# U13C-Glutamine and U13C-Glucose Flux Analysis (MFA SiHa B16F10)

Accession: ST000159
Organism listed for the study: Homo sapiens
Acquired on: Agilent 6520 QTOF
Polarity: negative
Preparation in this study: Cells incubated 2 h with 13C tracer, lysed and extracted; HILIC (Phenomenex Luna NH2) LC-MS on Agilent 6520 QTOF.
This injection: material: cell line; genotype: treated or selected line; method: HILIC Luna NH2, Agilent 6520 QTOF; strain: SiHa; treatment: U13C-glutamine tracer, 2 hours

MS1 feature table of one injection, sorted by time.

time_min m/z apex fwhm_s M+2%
16.36 436.968 1.0e3 20 -
16.36 198.997 9.9e2 7 -
16.38 265.084 3.2e3 18 -
16.38 382.102 1.9e3 19 -
16.38 356.990 1.8e3 8 -
16.38 390.829 1.5e3 17 -
16.38 171.066 1.4e3 12 -
16.38 257.925 9.9e2 11 -
16.39 366.929 2.6e3 13 -
16.39 287.952 1.4e3 13 -
16.39 474.841 1.3e3 27 -
16.39 440.874 1.2e3 16 -
16.39 319.044 1.2e3 5 -
16.41 265.148 2.7e3 30 -
16.41 138.981 1.4e3 14 -
16.41 426.017 1.4e3 18 -
16.41 150.939 1.4e3 14 -
16.41 414.973 1.3e3 14 -
16.41 283.265 1.3e3 43 -
16.41 253.018 1.2e3 6 -
16.41 266.943 1.1e3 12 -
16.41 196.915 1.1e3 11 -
16.41 374.858 9.9e2 8 -
16.43 275.094 2.6e3 12 -
16.43 350.840 2.5e3 14 -
16.43 260.025 1.5e3 7 -
16.43 88.989 1.3e3 9 -
16.43 122.027 1.3e3 9 -
16.43 414.978 1.0e3 14 -
16.44 338.064 2.9e3 16 -
16.44 176.930 1.9e3 10 -
16.44 145.016 1.8e3 15 -
16.44 195.034 1.3e3 11 -
16.46 355.048 1.2e3 15 -
16.46 401.008 1.0e3 10 -
16.48 208.937 1.5e3 10 -
16.48 424.033 1.1e3 18 -
16.49 150.032 2.1e3 14 -
16.49 322.046 1.8e3 20 -
16.49 255.233 1.6e3 75 -
16.51 200.987 2.8e3 15 -
16.51 146.039 1.3e3 5 -
16.51 196.991 1.0e3 13 -
16.53 344.032 3.2e3 115 -
16.54 328.059 2.7e3 42 -
16.54 193.056 1.6e3 20 -
16.54 233.045 1.6e3 10 -
16.54 254.899 1.5e3 9 -
16.56 156.988 1.6e3 20 -
16.56 150.945 1.6e3 9 -
16.58 214.916 1.9e3 34 -
16.58 184.001 1.0e3 19 -
16.58 324.037 1.0e3 26 -
16.63 176.046 3.1e3 42 -
16.63 368.037 1.4e3 15 -
16.63 384.010 1.4e3 22 -
16.63 416.269 1.3e3 55 -
16.63 432.263 1.1e3 29 -
16.63 366.013 1.0e3 39 -
16.63 140.938 1.0e3 41 -
16.63 345.017 1.0e3 7 -
16.64 174.058 2.0e3 20 -
16.64 134.972 1.9e3 65 -
16.64 122.969 1.2e3 35 -
16.66 253.021 2.0e3 31 -
16.66 155.062 1.1e3 16 -
16.68 98.953 1.7e3 50 -
16.68 177.040 1.6e3 9 -
16.68 271.099 1.5e3 44 -
16.68 449.290 1.4e3 184 -
16.68 459.305 1.0e3 37 -
16.69 236.024 1.8e3 23 -
16.69 361.190 9.9e2 27 -
16.71 240.870 1.8e3 11 -
16.71 587.304 1.3e3 21 -
16.71 275.105 1.1e3 11 -
16.73 233.045 1.4e3 11 -
16.73 461.288 1.3e3 28 -
16.73 235.182 1.0e3 15 -
16.74 204.913 2.2e3 41 -
16.74 247.044 1.6e3 16 -
16.76 601.322 1.7e3 28 -
16.78 588.074 2.5e3 20 -
16.78 196.994 1.6e3 21 -
16.78 186.974 1.6e3 34 -
16.78 193.053 1.3e3 8 -
16.78 473.289 1.1e3 31 -
16.79 248.870 2.5e3 38 -
16.79 236.866 2.1e3 10 -
16.79 304.063 1.7e3 4 -
16.79 240.873 1.6e3 7 -
16.79 254.959 1.5e3 8 -
16.79 247.048 1.4e3 10 -
16.79 354.047 1.4e3 23 -
16.79 146.037 1.1e3 16 -
16.81 325.025 1.3e3 36 -
16.83 604.070 2.2e3 19 -
16.83 233.042 1.4e3 14 -
16.83 308.837 1.4e3 30 -
16.83 405.161 1.1e3 10 -
16.83 291.096 1.0e3 15 -
16.84 709.039 2.2e3 20 34
16.84 176.929 1.9e3 27 -
16.84 330.895 1.7e3 10 -
16.84 177.035 1.4e3 8 -
16.84 626.040 1.0e3 15 -
16.86 634.129 2.5e3 21 -
16.86 654.118 1.5e3 24 -
16.86 285.048 1.4e3 48 -
16.86 257.926 1.1e3 34 -
16.86 289.058 9.8e2 9 -
16.88 687.055 2.8e3 24 -
16.88 638.148 1.0e3 22 -
16.88 689.054 1.0e3 20 -
16.88 618.164 9.9e2 16 -
16.89 725.013 1.2e3 20 -
16.91 286.912 3.4e3 41 -
16.91 370.864 2.0e3 22 -
16.91 655.109 1.9e3 21 -
16.91 249.022 1.7e3 10 -
16.91 635.126 1.7e3 21 -
16.91 693.064 1.6e3 17 -
16.93 307.577 1.3e3 13 -
16.93 312.985 1.1e3 11 -
16.94 254.957 1.4e3 10 -
16.94 194.047 1.0e3 18 -
16.96 176.983 2.7e3 47 -
16.96 265.148 2.7e3 30 -
16.96 288.910 1.9e3 21 -
16.96 304.059 1.6e3 9 -
16.96 309.082 1.4e3 15 -
16.96 151.062 1.3e3 26 -
16.96 143.048 1.3e3 16 -
16.98 338.050 1.6e3 26 -
16.99 307.575 1.3e3 9 -
17.01 311.093 3.2e3 33 -
17.01 256.894 2.8e3 23 -
17.01 338.890 2.7e3 23 -
17.01 310.831 1.5e3 11 -
17.01 991.899 1.4e3 13 -
17.01 992.101 1.1e3 9 -
17.03 208.935 2.5e3 24 -
17.03 991.694 2.3e3 15 -
17.03 991.296 1.5e3 13 -
17.03 992.090 1.1e3 14 -
17.04 78.960 3.3e3 22 -
17.04 216.926 3.2e3 15 -
17.04 293.891 2.0e3 57 -
17.04 354.854 1.8e3 21 -
17.04 432.817 1.2e3 16 -
17.04 398.853 1.2e3 12 -
17.04 312.977 1.2e3 9 -
17.06 372.856 2.8e3 12 -
17.06 96.970 2.5e3 19 -
17.06 991.494 2.2e3 15 -
17.06 436.969 1.9e3 14 23
17.06 198.917 1.8e3 6 -
17.06 334.866 1.7e3 26 -
17.06 408.875 1.4e3 14 -
17.06 398.859 1.2e3 16 -
17.06 304.061 1.2e3 11 -
17.06 143.045 1.1e3 14 -
17.08 236.904 2.3e3 12 -
17.08 230.912 2.1e3 25 -
17.08 118.952 1.3e3 17 -
17.08 474.840 1.2e3 22 -
17.09 390.855 2.9e3 12 -
17.09 290.876 2.2e3 27 -
17.09 408.806 1.6e3 17 -
17.09 476.831 1.3e3 11 -
17.09 374.842 1.2e3 30 -
17.11 214.925 2.9e3 10 -
17.11 291.031 2.2e3 17 -
17.11 408.801 1.5e3 18 -
17.11 392.829 1.5e3 12 -
17.11 410.816 1.3e3 19 -
17.11 285.096 1.2e3 6 -
17.11 253.923 1.1e3 14 -
17.11 137.028 1.1e3 18 -
17.13 214.930 2.8e3 13 -
17.13 175.948 2.1e3 22 -
17.13 314.880 2.1e3 8 -
17.13 192.952 2.1e3 39 -
17.13 412.822 1.6e3 32 -
17.13 392.835 1.6e3 15 -
17.13 146.042 1.4e3 22 -
17.13 288.914 1.2e3 7 -
17.14 368.832 1.6e3 16 -
17.14 346.844 1.4e3 10 -
17.14 328.833 1.2e3 10 -
17.14 406.809 1.1e3 33 -
17.14 260.912 1.0e3 7 -
17.16 261.074 1.7e3 7 -
17.16 132.031 1.3e3 25 -
17.18 247.057 2.7e3 16 -
17.18 290.880 1.8e3 20 -
17.18 229.047 1.3e3 17 -
17.19 332.850 2.2e3 46 -
17.19 308.832 1.5e3 7 -
17.19 410.809 1.4e3 12 -
17.19 468.769 9.9e2 20 -
17.21 134.929 2.2e3 35 -
17.21 310.828 2.1e3 14 -
17.21 346.847 1.3e3 35 -
17.21 293.888 1.2e3 12 -
17.23 211.080 1.1e3 29 -
17.24 392.826 1.2e3 10 -
17.24 276.877 1.2e3 9 -
17.26 354.847 1.1e3 47 -
17.26 291.028 1.1e3 7 -
17.28 134.895 1.2e3 16 -
17.29 193.055 1.4e3 48 -
17.31 178.895 2.2e3 23 -
17.31 253.022 1.1e3 13 -
17.31 211.076 1.1e3 17 -
17.31 275.880 9.9e2 17 -
17.33 310.835 2.3e3 18 -
17.33 325.007 1.1e3 11 -
17.33 328.839 1.1e3 13 -
17.34 348.850 1.5e3 12 -
17.34 256.890 1.2e3 8 -
17.36 197.906 1.6e3 18 -
17.36 283.264 9.8e2 47 -
17.38 250.866 1.5e3 28 -
17.38 341.038 1.4e3 20 -
17.39 310.989 3.3e3 21 -
17.39 176.981 2.8e3 125 -
17.39 230.910 1.5e3 22 -
17.39 428.834 1.4e3 15 -
17.39 275.105 1.2e3 23 -
17.41 304.083 1.3e3 19 -
17.41 328.836 1.1e3 19 -
17.41 146.039 1.0e3 11 -
17.43 285.077 3.3e3 14 -
17.43 271.097 1.5e3 40 -
17.43 236.949 1.4e3 19 -
17.46 362.050 2.6e3 24 -
17.46 276.864 1.3e3 11 -
17.49 257.923 1.2e3 27 -
17.51 254.887 1.8e3 7 -
17.53 134.970 1.2e3 26 -
17.53 475.302 1.1e3 90 -
17.56 214.915 1.6e3 5 -
17.56 152.932 1.0e3 11 -
17.58 348.845 1.4e3 11 -
17.59 249.019 2.2e3 31 -
17.59 177.037 1.2e3 8 -
17.61 138.939 3.4e3 351 -
17.64 381.988 1.1e3 40 -
17.66 255.234 1.5e3 48 -
17.66 310.984 1.1e3 11 -
17.66 326.846 1.0e3 14 -
17.68 272.093 1.4e3 26 -
17.69 308.881 1.4e3 17 -
17.69 312.843 1.3e3 6 -
17.69 475.294 1.1e3 9 -
17.69 461.290 1.0e3 54 -
17.71 196.994 1.6e3 132 -
17.71 348.834 1.5e3 8 -
17.71 308.077 1.2e3 24 -
17.71 211.078 1.1e3 40 -
17.73 214.911 2.4e3 33 -
17.73 157.122 1.3e3 20 -
17.73 432.263 1.1e3 38 -
17.73 288.906 1.1e3 7 -
17.74 177.042 1.2e3 8 -
17.76 276.863 1.3e3 11 -
17.76 208.071 1.1e3 54 -
17.78 94.982 3.1e3 197 -
17.78 285.048 1.5e3 14 -
17.78 146.037 1.1e3 25 -
17.79 285.098 1.5e3 13 -
17.79 257.926 1.3e3 29 -
17.81 134.973 1.8e3 31 -
17.81 311.096 1.2e3 9 -
17.83 233.046 1.2e3 19 -
17.84 253.021 1.8e3 37 -
17.84 230.907 1.5e3 10 -
17.84 460.045 1.5e3 20 -
17.84 308.073 1.2e3 27 -
17.86 374.855 1.0e3 9 -
17.88 294.888 1.8e3 17 -
17.88 275.105 1.4e3 8 -
17.88 254.958 1.3e3 25 -
17.88 459.307 1.0e3 26 -
17.89 177.035 1.5e3 13 -
17.89 432.264 1.2e3 30 -
17.89 140.938 1.2e3 18 -
17.91 332.851 1.4e3 10 -
17.91 290.967 1.1e3 21 -
17.91 412.820 1.0e3 25 -
17.93 312.976 2.1e3 25 -
17.93 348.841 1.7e3 19 -
17.94 271.100 1.5e3 6 -
17.94 368.805 1.0e3 7 -
17.98 209.054 1.6e3 19 -
17.98 601.008 1.5e3 21 -
17.98 330.844 1.3e3 8 -
17.99 654.938 3.0e3 19 -
18.01 638.963 2.1e3 21 -
18.01 275.103 1.4e3 8 -
18.01 259.920 1.0e3 62 -
18.03 228.976 2.4e3 19 -
18.03 307.989 2.0e3 17 -
18.03 295.997 1.1e3 9 -
18.04 300.005 1.7e3 20 -
18.04 147.030 1.6e3 16 -
18.04 112.012 1.2e3 19 -
18.04 195.160 1.1e3 10 -
18.04 87.010 1.1e3 21 -
18.06 114.019 3.4e3 19 -
18.06 113.018 1.5e3 22 -
18.06 620.017 1.3e3 22 -
18.08 129.020 3.2e3 29 -
18.08 309.506 1.4e3 15 -
18.08 257.924 1.3e3 46 -
18.09 780.025 1.7e3 24 -
18.09 297.001 1.1e3 17 -
18.11 299.007 1.5e3 22 -
18.11 348.835 1.5e3 7 -
18.11 308.886 1.5e3 18 -
18.11 85.030 1.0e3 26 -
18.11 298.004 1.0e3 13 -
18.11 238.860 9.9e2 9 -
18.11 212.999 9.9e2 13 -
18.13 238.864 1.1e3 15 -
18.14 271.096 1.4e3 34 -
18.16 59.015 3.2e3 221 -
18.16 330.899 2.3e3 21 -
18.16 177.031 1.9e3 29 -
18.16 249.016 1.6e3 7 -
18.16 233.043 1.4e3 12 -
18.16 193.904 1.1e3 112 -
18.18 271.880 1.6e3 55 -
18.18 133.028 1.4e3 12 -
18.18 252.861 1.1e3 9 -
18.21 230.910 1.5e3 23 -
18.21 255.233 1.3e3 80 -
18.21 326.842 9.9e2 23 -
18.23 294.881 1.6e3 9 -
18.23 208.070 1.2e3 31 -
18.24 176.925 2.0e3 19 -
18.24 377.032 1.7e3 14 -
18.24 312.840 1.0e3 13 -
18.26 330.887 2.0e3 12 -
18.26 285.097 1.4e3 101 -
18.28 254.887 2.0e3 20 -
18.29 192.949 2.5e3 10 -
18.29 230.906 1.5e3 10 -
18.29 146.034 1.2e3 19 -
18.31 254.960 1.5e3 35 -
18.31 157.123 1.2e3 68 -
18.31 132.031 9.8e2 22 -
18.33 170.893 1.4e3 27 -
18.36 133.030 1.4e3 4 -
18.36 386.792 1.0e3 11 -
18.38 308.881 1.6e3 12 -
18.39 184.985 1.3e3 23 -
18.41 176.896 2.4e3 19 -
18.41 250.872 1.6e3 14 -
18.41 134.970 1.3e3 31 -
18.43 230.911 1.5e3 15 -
18.43 276.863 1.2e3 13 -
18.44 370.805 1.4e3 4 -
18.46 190.900 2.2e3 156 -
18.48 390.251 9.9e2 146 -
18.49 416.270 1.6e3 96 -
18.49 134.934 1.6e3 31 -
18.49 235.180 1.2e3 74 -
18.49 311.900 1.0e3 80 -
18.51 156.987 2.4e3 168 -
18.51 152.936 1.0e3 36 -
18.53 150.944 2.5e3 127 -
18.53 249.018 1.9e3 25 -
18.53 177.037 1.3e3 12 -
18.53 247.045 1.2e3 15 -
18.53 276.866 1.1e3 6 -
18.53 238.863 1.1e3 13 -
18.54 294.886 2.1e3 42 -
18.54 368.852 1.3e3 32 -
18.58 271.100 1.5e3 13 -
18.58 219.563 1.3e3 19 -
18.58 364.801 1.0e3 21 -
18.59 311.094 1.1e3 8 -
18.61 368.805 1.5e3 35 -
18.61 478.089 1.1e3 17 -
18.61 430.815 1.1e3 10 -
18.63 254.884 1.8e3 18 -
18.63 439.965 1.5e3 20 -
18.63 461.288 1.2e3 59 -
18.63 254.956 1.2e3 5 -
18.63 146.033 1.0e3 17 -
18.64 249.023 1.5e3 8 -
18.64 312.880 1.4e3 5 -
18.66 285.048 1.7e3 71 -
18.66 208.070 1.3e3 25 -
18.68 146.038 1.2e3 13 -
18.68 354.853 1.0e3 14 -
18.69 432.265 1.1e3 70 -
18.71 211.914 1.6e3 90 -
